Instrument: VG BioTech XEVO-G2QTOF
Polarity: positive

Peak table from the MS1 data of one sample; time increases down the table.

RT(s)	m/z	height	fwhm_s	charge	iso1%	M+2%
353	540.213	5.1e2	2	-	-	-
354	539.196	4.9e2	1	-	-	-
354	539.208	1.4e3	2	-	-	-
354	1120.381	9.4e2	1	-	-	-
354	1120.345	1.5e3	1	-	-	-
354	527.187	1.0e3	1	-	-	-
354	1218.351	4.7e2	1	-	-	-
354	503.213	4.6e2	1	-	-	-
354	612.179	1.1e3	1	-	-	-
354	633.293	5.5e2	2	-	-	-
354	527.194	1.0e3	3	-	-	-
354	673.217	8.2e2	1	1	52	-
354	692.217	5.9e2	2	-	-	-
355	1119.377	1.2e3	1	-	-	-
355	747.135	7.0e2	5	-	-	-
355	513.202	5.6e2	1	-	-	-
355	651.204	6.0e2	1	-	-	-
355	525.268	5.2e2	1	-	-	-
355	632.288	1.4e3	3	-	-	-
355	531.194	5.6e2	1	-	-	-
355	660.249	5.4e2	3	1	29	-
355	509.181	1.1e3	4	-	-	-
355	673.211	8.2e2	1	-	-	-
355	527.176	4.7e2	1	-	-	-
355	565.207	4.7e2	1	-	-	-
355	1139.325	4.9e2	1	-	-	-
356	692.227	1.0e3	2	-	-	-
356	891.440	5.7e2	2	-	-	-
356	651.195	5.6e2	0	-	-	-
356	564.188	1.2e3	1	-	-	-
356	301.217	8.1e2	3	-	-	-
356	747.146	4.6e2	3	1	49	-
356	512.186	7.2e2	1	-	-	-
357	163.039	5.9e2	5	-	-	-
357	910.451	9.4e2	2	-	-	-
357	891.427	6.0e2	3	-	-	-
357	565.202	1.1e3	1	-	-	-
357	529.196	8.9e2	1	-	-	-
357	644.388	7.6e2	2	1	41	-
357	927.459	6.4e2	1	-	-	-
357	612.171	6.3e2	1	-	-	-
357	909.458	1.1e3	1	-	-	-
357	661.396	6.6e2	2	-	-	-
357	565.191	9.2e2	1	-	-	-
358	509.174	7.1e2	1	-	-	-
358	565.217	6.4e2	1	-	-	-
358	643.394	7.3e2	1	-	-	-
358	643.372	5.2e2	1	-	-	-
358	600.293	1.3e3	3	1	48	-
358	661.388	5.1e2	1	-	-	-
359	600.303	1.2e3	2	-	-	-
359	610.158	7.5e2	1	-	-	-
360	565.215	6.3e2	1	-	-	-
360	545.216	6.2e2	1	-	-	-
360	690.219	6.4e2	3	-	-	-
360	1082.739	5.6e2	1	-	-	-
360	663.257	5.6e2	1	-	-	-
361	1082.599	5.9e2	2	-	-	-
361	1017.340	5.5e2	1	-	-	-
361	493.183	6.0e2	1	-	-	-
361	302.566	5.1e2	2	-	-	-
361	1070.389	4.8e2	1	-	-	-
361	550.207	7.5e2	1	-	-	-
361	1071.403	6.1e2	1	-	-	-
361	1017.355	1.3e3	2	-	-	-
361	566.150	7.4e2	3	-	-	-
361	930.464	5.5e2	1	-	-	-
361	662.258	5.0e2	1	-	-	-
362	1018.359	8.6e2	2	1	37	-
362	646.407	8.1e2	2	-	-	-
362	565.218	5.0e2	1	-	-	-
362	526.210	4.6e2	2	-	-	-
362	163.040	4.6e2	2	-	-	-
362	930.477	8.3e2	2	-	-	-
362	573.259	8.7e2	2	1	15	-
362	1083.025	5.1e2	1	-	-	-
362	1082.612	5.9e2	2	-	-	-
362	303.567	5.4e2	4	-	-	-
362	397.347	9.1e2	3	1	42	-
363	663.411	5.0e2	1	-	-	-
363	564.209	6.1e2	1	-	-	-
363	550.207	5.6e2	1	-	-	-
363	523.218	7.2e2	2	-	-	-
363	397.354	5.7e2	1	-	-	-
363	493.179	5.5e2	1	-	-	-
363	565.162	8.1e2	1	-	-	-
363	133.101	5.1e2	2	-	-	-
363	193.123	1.2e3	3	1	10	-
363	550.199	4.8e2	1	-	-	-
363	151.108	4.6e2	1	-	-	-
363	158.961	8.4e2	11	-	-	-
363	151.112	5.3e2	3	-	-	-
363	645.414	6.2e2	1	-	-	-
364	1082.750	5.7e2	1	-	-	-
364	441.295	5.1e2	1	1	44	-
364	624.201	9.4e2	1	-	-	-
365	423.288	4.8e2	2	-	-	-
365	609.161	6.0e2	1	-	-	-
365	547.194	4.6e2	1	-	-	-
365	497.234	6.5e2	2	-	-	-
365	629.262	5.2e2	3	-	-	-
365	537.249	4.6e2	2	-	-	-
365	441.299	1.3e3	2	-	-	-
365	628.257	1.3e3	3	-	-	-
366	503.205	8.0e2	2	-	-	-
366	442.303	4.9e2	3	-	-	-
366	579.221	4.7e2	3	-	-	-
366	539.217	8.0e2	1	-	-	-
366	1082.601	6.9e2	1	-	-	-
366	609.165	8.1e2	2	-	-	-
366	622.201	1.4e3	4	-	-	-
366	521.193	5.6e2	1	-	-	-
366	574.246	5.2e2	3	-	-	-
367	557.230	5.0e2	1	1	38	-
367	624.214	7.9e2	1	-	-	-
367	634.309	6.7e2	2	-	-	-
367	503.200	5.1e2	1	-	-	-
368	112.020	5.1e2	2	-	-	-
368	622.195	9.3e2	2	-	-	-
368	574.259	4.7e2	1	1	48	-
368	539.213	1.3e3	2	-	-	-
368	497.225	8.7e2	1	-	-	-
368	634.297	5.9e2	1	-	-	-
369	158.961	8.5e2	5	-	-	-
369	622.206	5.7e2	1	-	-	-
369	1082.746	5.3e2	2	-	-	-
369	453.265	5.4e2	1	-	-	-
369	509.173	7.5e2	2	-	-	-
369	509.181	1.0e3	3	-	-	-
370	497.217	7.8e2	1	1	31	-
370	441.299	4.6e2	1	-	-	-
370	453.260	5.0e2	2	-	-	-
370	163.038	6.0e2	1	-	-	-
371	441.295	8.7e2	1	-	-	-
371	532.250	4.7e2	1	-	-	-
371	112.017	6.9e2	6	-	-	-
371	1082.889	4.7e2	2	-	-	-
371	512.212	5.9e2	1	-	-	-
371	459.310	6.2e2	3	-	-	-
371	405.280	4.6e2	2	-	-	-
371	623.182	5.3e2	1	-	-	-
372	226.175	6.6e2	1	-	-	-
372	453.257	5.7e2	1	-	-	-
372	634.293	7.2e2	2	-	-	-
372	688.266	5.5e2	2	-	-	-
372	441.299	7.2e2	1	-	-	-
372	574.267	4.6e2	3	-	-	-
372	628.254	4.5e2	1	1	42	-
372	546.234	1.4e3	2	1	24	-
372	1082.734	5.3e2	0	-	-	-
372	1082.869	5.0e2	1	-	-	-
373	567.164	6.2e2	2	-	-	-
373	634.301	6.1e2	1	-	-	-
373	689.352	5.5e2	1	-	-	-
373	541.207	1.5e3	3	1	33	-
373	453.263	5.0e2	5	-	-	-
373	639.175	1.4e3	4	-	-	-
374	1082.594	4.6e2	0	-	-	-
374	689.356	4.6e2	0	-	-	-
376	691.253	6.1e2	2	1	43	-
376	511.206	4.8e2	2	-	-	-
377	565.205	5.6e2	1	-	-	-
378	634.312	4.9e2	2	1	45	-
378	565.221	4.6e2	1	-	-	-
378	572.237	5.4e2	1	-	-	-
378	424.290	5.7e2	1	-	-	-
379	565.210	4.9e2	2	-	-	-
379	1091.329	7.7e2	0	-	-	-
379	441.299	7.9e2	2	-	-	-
379	689.360	5.6e2	1	-	-	-
379	1070.379	4.9e2	1	-	-	-
379	689.349	4.9e2	2	-	-	-
379	526.207	4.7e2	1	-	-	-
379	423.295	8.4e2	1	-	-	-
379	674.243	6.9e2	1	-	-	-
380	570.236	6.2e2	4	-	-	-
380	1091.326	1.1e3	2	1	68	-
380	1071.412	1.0e3	2	1	34	-
380	1017.355	5.8e2	2	1	66	-
380	302.568	5.2e2	2	-	-	-
380	303.566	7.3e2	3	-	-	-
380	566.150	6.5e2	3	-	-	-
380	526.211	4.5e2	1	-	-	-
380	573.251	5.9e2	2	-	-	-
381	659.409	5.0e2	1	-	-	-
382	1091.337	7.5e2	1	-	-	-
382	511.201	5.6e2	1	-	-	-
383	707.357	6.7e2	2	1	36	-
384	158.961	8.3e2	12	-	-	-
384	459.298	4.6e2	1	-	-	-
384	481.220	4.8e2	1	-	-	-
384	510.193	4.5e2	1	-	-	-
384	654.282	5.3e2	1	-	-	-
384	112.017	8.6e2	7	-	-	-
384	521.196	1.2e3	2	-	-	-
385	500.262	1.0e3	2	-	-	-
385	528.303	8.4e2	2	-	-	-
385	516.258	5.0e2	1	-	-	-
385	528.294	8.2e2	1	-	-	-
385	616.289	4.9e2	1	-	-	-
385	521.189	7.4e2	1	1	33	-
385	673.296	5.8e2	2	-	-	-
385	710.237	8.3e2	3	1	30	-
385	276.624	7.7e2	3	-	-	-
385	710.251	7.3e2	1	-	-	-
386	655.281	7.0e2	2	-	-	-
386	566.219	7.6e2	1	-	-	-
386	307.170	7.5e2	3	-	-	-
386	566.213	8.7e2	1	-	-	-
386	528.289	5.5e2	1	-	-	-
386	595.256	1.3e3	2	-	-	-
386	589.216	8.6e2	0	-	-	-
386	297.631	5.4e2	3	-	-	-
386	528.296	5.5e2	1	-	-	-
386	125.059	4.6e2	3	-	-	-
387	689.319	6.1e2	1	-	-	-
387	530.200	6.5e2	1	-	-	-
387	555.249	5.2e2	1	-	-	-
387	555.255	5.1e2	2	-	-	-
387	517.225	6.2e2	2	-	-	-
387	654.283	1.0e3	1	-	-	-
388	536.239	1.4e3	2	-	-	-
388	565.216	7.6e2	1	-	-	-
388	517.233	5.7e2	3	-	-	-
388	554.245	1.4e3	1	-	-	-
388	590.205	7.8e2	1	1	56	-
388	675.226	5.9e2	1	1	29	-
388	425.302	5.3e2	1	1	38	-
388	709.377	1.5e3	3	1	29	-
388	691.379	8.1e2	1	-	-	-
388	407.292	5.5e2	2	-	-	-
388	530.193	1.2e3	3	1	32	-
389	590.213	9.9e2	2	-	-	-
389	709.394	7.8e2	1	-	-	-
389	589.192	1.2e3	1	-	-	-
389	443.309	5.2e2	1	-	-	-
389	710.380	6.1e2	1	-	-	-
389	674.234	5.1e2	1	-	-	-
389	536.236	7.4e2	1	1	41	-
389	443.318	4.9e2	1	-	-	-
390	691.378	5.3e2	0	-	-	-
390	590.203	5.0e2	1	-	-	-
390	619.306	5.3e2	1	-	-	-
391	554.243	5.4e2	1	-	-	-
391	565.210	9.3e2	5	-	-	-
391	553.237	7.4e2	1	-	-	-
392	529.203	5.0e2	1	-	-	-
392	565.219	7.9e2	1	-	-	-
393	112.018	8.4e2	4	-	-	-
393	620.328	4.7e2	0	-	-	-
394	163.038	4.8e2	4	-	-	-
395	565.136	6.2e2	1	-	-	-
396	333.586	6.6e2	1	-	-	-
396	530.255	4.6e2	1	-	-	-
396	1037.397	1.5e3	1	-	-	-
396	549.155	1.5e3	2	-	-	-
396	324.098	5.6e2	2	-	-	-
396	1053.344	5.6e2	1	-	-	-
396	544.216	1.3e3	1	1	41	-
396	1021.403	1.1e3	1	1	61	-
396	530.238	7.0e2	1	1	37	-
396	325.092	6.8e2	1	-	-	-
397	1021.363	1.0e3	1	-	-	-
397	334.086	8.7e2	4	2	32	-
397	547.160	6.2e2	1	-	-	-
397	1039.412	5.7e2	1	-	-	-
397	551.163	5.6e2	1	1	50	-
397	569.229	4.8e2	1	-	-	-
397	1039.375	1.1e3	0	-	-	-
397	530.248	5.3e2	1	-	-	-
397	618.317	5.9e2	1	-	-	-
397	1038.420	1.1e3	1	-	-	-
397	556.258	7.2e2	3	1	39	-
397	550.160	5.2e2	2	-	-	-
397	513.217	1.2e3	2	-	-	-
397	1019.367	9.4e2	3	-	-	-
397	431.183	5.3e2	2	-	-	-
397	1055.397	7.9e2	2	-	-	-
397	450.192	4.7e2	1	-	-	-
397	1021.423	5.9e2	1	-	-	-
397	1022.370	5.4e2	1	-	-	-
397	549.166	1.0e3	2	-	-	-
398	491.171	1.1e3	3	-	-	-
398	551.173	4.9e2	1	-	-	-
398	530.234	7.7e2	1	-	-	-
398	1036.371	8.2e2	3	-	-	-
398	1035.354	1.2e3	1	-	-	-
398	324.105	5.4e2	1	-	-	-
398	1054.400	1.3e3	1	-	-	-
398	450.200	5.5e2	1	-	-	-
398	325.088	6.2e2	1	-	-	-
398	569.229	5.5e2	1	-	-	-
398	536.246	5.4e2	1	-	-	-
398	496.194	5.3e2	1	-	-	-
398	555.152	4.7e2	2	2	55	-
398	549.156	1.3e3	1	-	-	-
398	536.238	8.6e2	3	-	-	-
398	1035.367	8.5e2	1	-	-	-
398	324.098	6.5e2	4	2	26	-
398	1055.380	5.9e2	2	-	-	-
399	568.219	1.5e3	1	-	-	-
399	553.255	5.1e2	1	-	-	-
399	556.248	6.6e2	2	-	-	-
399	566.150	6.0e2	1	-	-	-
399	1054.417	4.9e2	1	-	-	-
399	325.086	4.8e2	2	2	58	-
399	546.166	4.8e2	2	-	-	-
399	449.190	6.6e2	1	-	-	-
399	553.244	5.7e2	3	-	-	-
400	332.085	8.3e2	2	-	-	-
400	316.109	6.5e2	5	2	30	-
400	334.083	6.7e2	2	2	35	-
400	333.589	6.0e2	1	-	-	-
400	530.204	5.3e2	0	-	-	-
402	650.301	1.2e3	3	-	-	-
402	651.307	4.7e2	3	-	-	-
403	110.019	4.6e2	1	-	-	-
404	496.207	1.1e3	2	-	-	-
404	503.207	5.1e2	0	-	-	-
404	541.225	1.1e3	4	-	-	-
404	579.182	4.9e2	1	-	-	-
404	523.215	4.5e2	4	-	-	-
405	558.252	1.1e3	4	-	-	-
405	595.261	4.9e2	0	-	-	-
405	523.208	4.6e2	2	-	-	-
405	541.220	1.1e3	2	-	-	-
405	163.039	4.7e2	5	-	-	-
407	579.176	4.6e2	2	1	50	-
407	509.181	9.2e2	4	-	-	-
407	481.217	6.0e2	2	-	-	-
407	158.961	9.1e2	9	-	-	-
408	579.188	4.5e2	1	-	-	-
408	163.039	4.5e2	3	-	-	-
409	565.202	1.1e3	1	-	-	-
409	393.246	6.6e2	1	1	29	-
410	393.239	8.0e2	3	-	-	-
411	566.213	6.9e2	4	-	-	-
411	509.180	1.4e3	3	-	-	-
411	421.237	1.1e3	4	-	-	-
411	453.333	4.8e2	2	-	-	-
412	527.181	4.6e2	2	-	-	-
412	158.961	7.7e2	6	-	-	-
413	393.240	5.0e2	1	-	-	-
413	228.197	4.8e2	1	-	-	-
414	631.280	8.1e2	3	1	48	-
414	689.352	1.1e3	3	1	37	-
414	565.207	5.2e2	1	-	-	-
414	534.230	5.4e2	2	1	28	-
414	653.335	5.0e2	2	1	35	-
414	441.300	1.0e3	1	-	-	-
414	423.289	9.3e2	1	-	-	-
415	228.195	6.7e2	3	-	-	-
415	405.281	6.6e2	1	-	-	-
415	527.184	4.7e2	1	-	-	-
415	441.296	8.7e2	1	-	-	-
415	534.223	9.8e2	1	-	-	-
415	441.303	5.4e2	1	-	-	-
417	534.222	7.9e2	2	-	-	-
417	158.153	8.9e2	2	-	-	-
419	158.152	5.9e2	2	-	-	-
420	163.039	4.6e2	1	-	-	-
420	110.020	5.3e2	1	-	-	-
422	163.038	4.9e2	1	-	-	-
422	539.267	5.5e2	1	-	-	-
423	163.036	4.8e2	3	-	-	-
423	539.258	4.7e2	1	-	-	-
423	405.277	5.8e2	1	-	-	-
424	539.274	6.7e2	2	-	-	-
424	521.258	6.1e2	1	-	-	-
425	158.961	6.8e2	12	-	-	-
426	158.963	5.3e2	1	-	-	-
427	184.984	5.1e2	1	-	-	-
428	541.209	7.1e2	3	-	-	-
429	158.964	4.8e2	1	-	-	-
430	163.040	4.7e2	2	-	-	-
430	529.197	4.5e2	3	-	-	-
430	158.960	6.2e2	2	-	-	-
431	158.964	6.2e2	1	-	-	-
432	158.958	4.6e2	1	-	-	-
433	184.987	5.2e2	1	-	-	-
434	163.039	5.1e2	6	-	-	-
435	158.959	6.8e2	1	-	-	-
435	158.961	6.7e2	10	-	-	-
439	689.352	4.8e2	2	1	29	-
442	110.020	4.7e2	1	-	-	-
442	163.040	4.5e2	2	-	-	-
443	634.295	6.5e2	1	-	-	-
444	634.302	1.1e3	4	-	-	-
448	519.238	4.6e2	2	-	-	-
448	449.234	1.4e3	2	-	-	-
449	519.246	5.3e2	2	-	-	-
449	449.231	1.1e3	1	-	-	-
450	163.037	5.8e2	1	-	-	-
450	449.223	8.3e2	1	1	38	-
451	163.039	5.2e2	2	-	-	-
451	519.243	5.2e2	1	-	-	-
452	184.985	5.0e2	1	-	-	-
452	158.961	6.4e2	4	-	-	-
452	316.284	9.0e2	3	-	-	-
454	158.961	6.0e2	1	-	-	-
